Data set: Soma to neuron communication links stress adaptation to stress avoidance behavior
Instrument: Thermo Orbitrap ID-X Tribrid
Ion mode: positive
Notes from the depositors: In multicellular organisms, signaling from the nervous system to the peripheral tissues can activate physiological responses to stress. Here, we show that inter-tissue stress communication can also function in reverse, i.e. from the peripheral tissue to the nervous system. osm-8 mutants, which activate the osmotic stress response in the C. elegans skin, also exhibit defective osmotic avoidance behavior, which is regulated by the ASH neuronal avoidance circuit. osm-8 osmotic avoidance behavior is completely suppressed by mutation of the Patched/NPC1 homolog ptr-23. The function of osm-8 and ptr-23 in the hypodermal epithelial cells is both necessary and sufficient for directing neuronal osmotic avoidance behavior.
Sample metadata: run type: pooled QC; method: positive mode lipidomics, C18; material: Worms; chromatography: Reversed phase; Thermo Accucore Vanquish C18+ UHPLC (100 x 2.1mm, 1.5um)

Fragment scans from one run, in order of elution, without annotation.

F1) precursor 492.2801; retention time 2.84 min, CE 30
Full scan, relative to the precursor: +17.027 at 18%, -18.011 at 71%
99.0442 100 | 123.0807 88 | 88.1116 87 | 59.0604 73
351.2902 69 | 143.1001 59 | 146.1723 59 | 219.0168 51

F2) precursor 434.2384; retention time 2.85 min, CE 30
97.0643 100 | 88.1118 91 | 99.0442 90 | 58.9946 70

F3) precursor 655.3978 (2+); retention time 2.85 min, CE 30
655.4006 100 | 184.0742 90 | 360.1646 60 | 819.3975 33

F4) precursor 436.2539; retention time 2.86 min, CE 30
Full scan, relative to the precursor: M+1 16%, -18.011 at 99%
181.8016 100 | 62.0695 99 | 110.9145 89 | 152.0797 89

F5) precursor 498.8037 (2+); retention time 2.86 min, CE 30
216.1228 100 | 391.7433 64 | 498.8077 33 | 123.1169 32
699.4061 28 | 202.1080 28 | 284.6829 21 | 291.1944 20
392.2461 20 | 217.1275 17 | 285.1838 15 | 485.2940 10
159.0645 9 | 104.7409 9

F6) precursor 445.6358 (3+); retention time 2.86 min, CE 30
445.6387 100 | 585.3749 93 | 334.7280 79 | 202.1075 75
576.3698 42 | 335.2294 41 | 628.4189 34 | 986.2006 31
161.2836 31

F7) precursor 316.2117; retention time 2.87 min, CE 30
316.2136 100 | 111.0438 68 | 123.1169 58 | 102.0913 57
63.9444 53 | 228.2763 47

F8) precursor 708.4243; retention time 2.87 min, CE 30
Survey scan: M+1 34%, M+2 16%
184.0731 100 | 86.0964 2 | 502.5925 2 | 235.1121 2
100.8630 2 | 500.4836 2

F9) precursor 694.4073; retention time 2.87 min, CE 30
184.0731 100 | 86.0962 3 | 185.0760 2 | 93.9550 2
74.9844 1 | 104.1062 1 | 230.1926 1

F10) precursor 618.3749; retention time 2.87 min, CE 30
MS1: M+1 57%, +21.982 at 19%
184.0733 100 | 190.1327 3 | 395.9382 3 | 104.9335 3
86.0955 2

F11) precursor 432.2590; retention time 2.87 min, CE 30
88.1120 100 | 119.0852 41 | 186.1231 34 | 430.7400 32
184.0726 27

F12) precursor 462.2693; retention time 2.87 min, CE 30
88.1118 100 | 99.0435 74 | 329.8453 65 | 325.8117 63
126.1234 62

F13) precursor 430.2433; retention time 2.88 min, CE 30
88.1122 100 | 376.9115 40 | 50.0200 39

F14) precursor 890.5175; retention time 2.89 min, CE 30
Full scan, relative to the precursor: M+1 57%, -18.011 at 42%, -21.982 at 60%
184.0732 100 | 125.0002 3 | 707.4456 2 | 185.0769 2
890.5193 2 | 438.2668 1

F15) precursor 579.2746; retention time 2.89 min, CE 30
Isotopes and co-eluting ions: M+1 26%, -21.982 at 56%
579.2742 100 | 561.2651 10 | 184.0730 5 | 456.5262 3

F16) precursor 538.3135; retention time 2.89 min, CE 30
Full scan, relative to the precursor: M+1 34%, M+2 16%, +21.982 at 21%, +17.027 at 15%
119.0855 100 | 339.2894 64 | 102.0547 30 | 121.1001 20

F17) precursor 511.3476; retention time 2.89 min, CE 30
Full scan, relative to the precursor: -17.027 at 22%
89.0597 100 | 102.0548 69 | 133.0858 60 | 88.1119 52
59.0604 44 | 313.2740 41 | 85.1013 38 | 137.0586 38
174.0497 36 | 207.9466 32 | 109.1027 28

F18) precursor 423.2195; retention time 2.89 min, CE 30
73.4321 100 | 67.1153 98 | 65.0842 93

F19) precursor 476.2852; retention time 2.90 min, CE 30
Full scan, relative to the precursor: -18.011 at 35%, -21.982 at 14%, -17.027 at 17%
196.7236 100 | 79.9966 98 | 68.5559 93 | 379.1555 92
72.3994 85

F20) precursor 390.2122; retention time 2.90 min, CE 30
88.1119 100 | 149.0234 87 | 99.0442 76 | 101.0596 57

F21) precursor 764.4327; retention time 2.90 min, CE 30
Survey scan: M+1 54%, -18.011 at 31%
184.0731 100 | 184.0931 7 | 674.4038 5 | 225.0834 4
478.9569 4 | 85.0165 3 | 99.0439 3

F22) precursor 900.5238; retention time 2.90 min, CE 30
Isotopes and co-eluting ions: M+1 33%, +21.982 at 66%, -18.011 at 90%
184.0731 100 | 185.0775 5 | 900.5209 3 | 277.1121 2

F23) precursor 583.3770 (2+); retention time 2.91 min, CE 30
583.3778 100 | 216.1228 74 | 868.5524 25 | 476.3162 23
184.1695 23 | 123.1165 22 | 432.7867 20 | 375.7689 14
533.3347 14 | 334.7284 13 | 202.1070 12 | 485.2857 10
476.8181 9 | 325.7230 8 | 284.1855 8 | 567.3680 8
433.2866 7 | 585.3752 7 | 217.1260 7 | 284.6822 7
869.5597 7 | 376.2692 7 | 285.1820 7 | 166.1591 6
533.8359 6 | 298.2015 6 | 391.7447 6 | 699.4083 6

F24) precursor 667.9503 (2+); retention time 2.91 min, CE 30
667.9509 100 | 517.3551 41 | 184.1698 28 | 517.8563 21
868.5578 15 | 1151.7261 15 | 617.9045 14 | 476.3195 14
1152.7366 12 | 184.0737 11 | 385.2677 9 | 202.1073 8
618.4086 7 | 166.1588 6 | 285.1819 6 | 869.5626 6
476.8201 6 | 302.1958 5 | 567.3644 5 | 325.7217 5
467.3105 4 | 585.3721 4 | 375.7658 4 | 518.3572 4
284.1858 3 | 526.3295 3 | 467.8090 3 | 768.4576 3

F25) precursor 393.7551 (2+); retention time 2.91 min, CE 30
120.0572 100 | 585.3766 51 | 102.0917 49 | 123.1167 39
195.1221 23 | 348.0843 21 | 99.0441 19 | 121.9974 19
117.5639 17 | 121.3863 17 | 346.4878 16 | 139.3533 16

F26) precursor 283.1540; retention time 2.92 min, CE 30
283.1515 100 | 123.0802 70 | 109.0508 61

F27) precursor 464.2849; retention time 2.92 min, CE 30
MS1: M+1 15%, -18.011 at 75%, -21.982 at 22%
88.1118 100 | 113.0597 79 | 438.1763 76 | 227.9875 75
202.8402 73 | 96.0443 72

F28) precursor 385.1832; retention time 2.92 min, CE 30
109.0646 100 | 88.1118 98 | 101.0607 90 | 69.0924 81

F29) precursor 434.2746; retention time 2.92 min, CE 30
88.1119 100 | 97.0649 64 | 96.8753 62 | 237.7581 50
52.8981 48 | 165.8595 48

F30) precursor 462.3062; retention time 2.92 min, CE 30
88.1117 100 | 102.1277 87 | 97.0647 72 | 62.0741 57

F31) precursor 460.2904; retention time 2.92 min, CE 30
119.0856 100 | 88.1121 66 | 102.1281 38 | 135.0803 36
97.0653 33 | 57.9868 25

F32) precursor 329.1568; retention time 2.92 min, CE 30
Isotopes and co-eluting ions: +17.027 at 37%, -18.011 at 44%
66.5879 100 | 197.0776 100 | 178.6430 97 | 329.1581 94
104.3851 93 | 179.6546 87 | 51.8575 84 | 220.4054 82

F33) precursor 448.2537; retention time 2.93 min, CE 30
88.1121 100 | 60.9425 24 | 98.6711 23 | 63.2790 20
62.7041 19

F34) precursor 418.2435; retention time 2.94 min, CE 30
88.1117 100 | 97.0644 57 | 117.6191 48 | 113.0598 48
86.7221 43

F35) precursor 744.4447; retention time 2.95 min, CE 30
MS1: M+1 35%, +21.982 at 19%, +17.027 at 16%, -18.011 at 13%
184.0732 100 | 744.4460 6 | 198.7614 3 | 643.8459 3

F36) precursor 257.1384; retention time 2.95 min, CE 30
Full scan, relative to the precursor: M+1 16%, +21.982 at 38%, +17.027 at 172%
173.9621 100 | 193.1207 93 | 87.8657 71 | 155.9174 69

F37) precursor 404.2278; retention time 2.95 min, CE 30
284.2663 100 | 283.2631 38 | 88.1122 23 | 285.2702 17
300.7429 10 | 173.8261 10 | 101.0590 10 | 276.7516 10
327.0249 9 | 52.0459 8 | 263.3226 8

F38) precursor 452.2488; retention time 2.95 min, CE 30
133.0860 100 | 88.1117 67 | 123.1167 67 | 63.9760 60
390.4594 60 | 91.9941 54

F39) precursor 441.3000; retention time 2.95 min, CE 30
195.1383 100 | 109.1015 40 | 171.0071 28 | 73.0851 27
51.9743 24 | 139.0757 23

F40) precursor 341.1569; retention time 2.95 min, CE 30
299.6763 100 | 246.1079 100 | 111.0435 95

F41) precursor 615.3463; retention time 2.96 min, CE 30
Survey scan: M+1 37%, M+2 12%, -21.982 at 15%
89.0594 100 | 133.0860 75 | 71.0855 27 | 132.7305 25
65.6271 23 | 77.1994 21

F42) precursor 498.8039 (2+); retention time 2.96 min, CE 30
216.1227 100 | 391.7437 54 | 498.8043 49 | 123.1167 42
392.2462 30 | 202.1077 25 | 284.6840 23 | 699.4096 20
485.2864 13 | 285.1839 13 | 291.1948 12 | 284.1869 11
700.4157 10 | 184.1327 9 | 250.1548 8 | 217.1258 8
298.1999 8 | 159.0658 7 | 242.1396 7 | 115.0389 6
176.0924 6 | 136.8248 5 | 125.0272 5 | 153.2250 5
131.6479 5 | 149.6284 5

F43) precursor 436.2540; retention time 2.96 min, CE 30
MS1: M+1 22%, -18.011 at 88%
123.1167 100 | 74.0967 74 | 184.0723 72 | 99.0436 69
97.0649 63 | 60.0023 50 | 126.0592 50

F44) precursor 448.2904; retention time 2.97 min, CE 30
88.1122 100 | 123.1170 35 | 430.7731 29 | 165.9539 27

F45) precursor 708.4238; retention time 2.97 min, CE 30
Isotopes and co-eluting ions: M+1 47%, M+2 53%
184.0731 100 | 86.0962 4 | 708.4221 4 | 185.0756 2
124.9994 2 | 611.3271 1 | 253.9904 1 | 104.1075 1
127.0742 1 | 291.8802 1 | 440.1878 1

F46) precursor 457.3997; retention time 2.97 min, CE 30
457.4026 100 | 116.0700 17 | 398.3270 15 | 158.0811 13
88.1119 13 | 59.0604 9 | 70.0653 8

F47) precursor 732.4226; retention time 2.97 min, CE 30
184.0732 100 | 86.0966 4 | 732.4318 3 | 185.0770 2
89.0598 2 | 536.3491 2 | 144.1483 1 | 489.4189 1

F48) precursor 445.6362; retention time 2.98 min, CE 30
88.1120 100 | 334.7279 73 | 202.1071 61 | 123.1165 51
234.1775 45 | 184.1700 45 | 59.0601 40 | 89.8942 29

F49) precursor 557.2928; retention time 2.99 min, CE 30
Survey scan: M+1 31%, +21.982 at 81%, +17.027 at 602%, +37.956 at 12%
119.0853 100 | 133.0646 5 | 120.0884 2 | 89.0598 1

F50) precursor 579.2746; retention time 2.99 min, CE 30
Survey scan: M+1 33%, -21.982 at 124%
579.2733 100 | 561.2604 7 | 184.0738 5 | 478.3813 3
289.0446 3

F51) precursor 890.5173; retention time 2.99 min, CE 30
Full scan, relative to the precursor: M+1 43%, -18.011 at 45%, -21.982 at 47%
184.0732 100 | 185.0765 3 | 125.0000 3 | 890.5117 3
707.4438 2 | 844.4857 2 | 104.1066 1 | 557.7391 1
322.9350 1 | 117.0207 1
